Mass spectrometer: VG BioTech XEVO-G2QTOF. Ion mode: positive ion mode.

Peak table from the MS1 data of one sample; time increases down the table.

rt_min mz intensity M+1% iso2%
2.84 313.075 5.2e2 - -
2.84 273.066 4.7e2 - -
2.84 518.131 5.6e2 - -
2.85 659.163 7.2e2 - -
2.85 747.153 7.7e2 37 -
2.85 735.671 4.9e2 - -
2.85 736.661 7.8e2 - -
2.85 402.575 5.4e2 - -
2.85 1090.242 5.3e2 - -
2.85 803.140 4.5e2 34 -
2.85 499.123 1.1e3 - -
2.85 726.223 8.0e2 - -
2.85 1419.397 7.9e2 39 -
2.85 518.136 6.7e2 - -
2.85 723.175 4.3e2 - -
2.85 356.106 4.2e2 - -
2.86 1418.366 1.4e3 - -
2.86 706.173 7.8e2 - -
2.86 1416.374 1.0e3 - -
2.86 736.157 1.2e3 36 -
2.86 273.060 7.6e2 - -
2.86 951.322 4.8e2 - -
2.86 513.100 4.7e2 - -
2.87 1419.391 1.1e3 - -
2.87 736.654 7.4e2 46 -
2.87 1089.754 5.5e2 - -
2.87 712.215 5.1e2 - -
2.87 205.123 5.3e2 - -
2.87 448.116 6.3e2 - -
2.87 726.235 5.5e2 - -
2.87 244.142 4.8e2 - -
2.87 341.067 6.0e2 - -
2.87 185.164 4.3e2 - -
2.87 735.649 7.4e2 - -
2.87 1416.359 9.2e2 - -
2.87 125.059 6.9e2 - -
2.87 339.055 4.6e2 - -
2.88 163.075 6.8e2 - -
2.88 488.124 6.5e2 - -
2.88 973.339 9.7e2 57 18
2.88 518.138 5.4e2 - -
2.88 1090.746 4.8e2 - -
2.88 762.108 4.4e2 - -
2.88 131.049 1.3e3 - -
2.88 973.352 9.9e2 - -
2.88 735.655 6.4e2 - -
2.88 313.076 5.2e2 - -
2.88 1089.231 4.4e2 - -
2.88 143.088 5.9e2 - -
2.88 951.336 5.6e2 - -
2.89 1417.430 6.5e2 - -
2.89 124.075 1.2e3 - -
2.89 382.062 4.9e2 - -
2.89 244.141 4.6e2 - -
2.89 1089.738 5.1e2 - -
2.89 513.102 4.7e2 - -
2.89 225.129 4.3e2 - -
2.89 689.180 4.3e2 - -
2.89 267.160 1.5e3 - -
2.89 736.165 6.3e2 61 -
2.90 339.049 5.4e2 - -
2.90 951.321 4.3e2 - -
2.90 1415.388 7.8e2 94 -
2.90 448.120 5.3e2 - -
2.90 693.193 1.2e3 27 -
2.90 273.059 5.9e2 - -
2.90 659.172 4.2e2 - -
2.91 693.204 1.3e3 - -
2.91 658.144 7.5e2 - -
2.91 1418.421 5.3e2 - -
2.91 448.114 4.8e2 - -
2.91 723.180 4.4e2 - -
2.91 517.122 7.9e2 - -
2.91 499.131 4.9e2 - -
2.92 516.125 8.9e2 - -
2.92 595.270 5.8e2 - -
2.92 312.107 5.9e2 - -
2.92 466.104 5.9e2 - -
2.92 150.055 5.0e2 - -
2.93 726.225 4.5e2 - -
2.93 531.115 4.2e2 - -
2.93 137.060 4.4e2 - -
2.93 189.091 1.1e3 13 -
2.93 773.222 7.0e2 - -
2.93 193.070 6.5e2 - -
2.93 312.110 6.4e2 - -
2.93 693.182 5.6e2 - -
2.93 353.087 4.3e2 - -
2.94 223.133 5.5e2 - -
2.94 514.198 4.6e2 - -
2.94 595.269 4.3e2 - -
2.94 193.075 4.6e2 - -
2.94 773.211 7.3e2 - -
2.94 147.080 8.8e2 - -
2.95 305.065 5.6e2 - -
2.95 513.102 4.3e2 - -
2.95 629.162 1.0e3 - -
2.95 822.305 8.4e2 - -
2.95 165.091 7.3e2 - -
2.95 487.128 6.7e2 - -
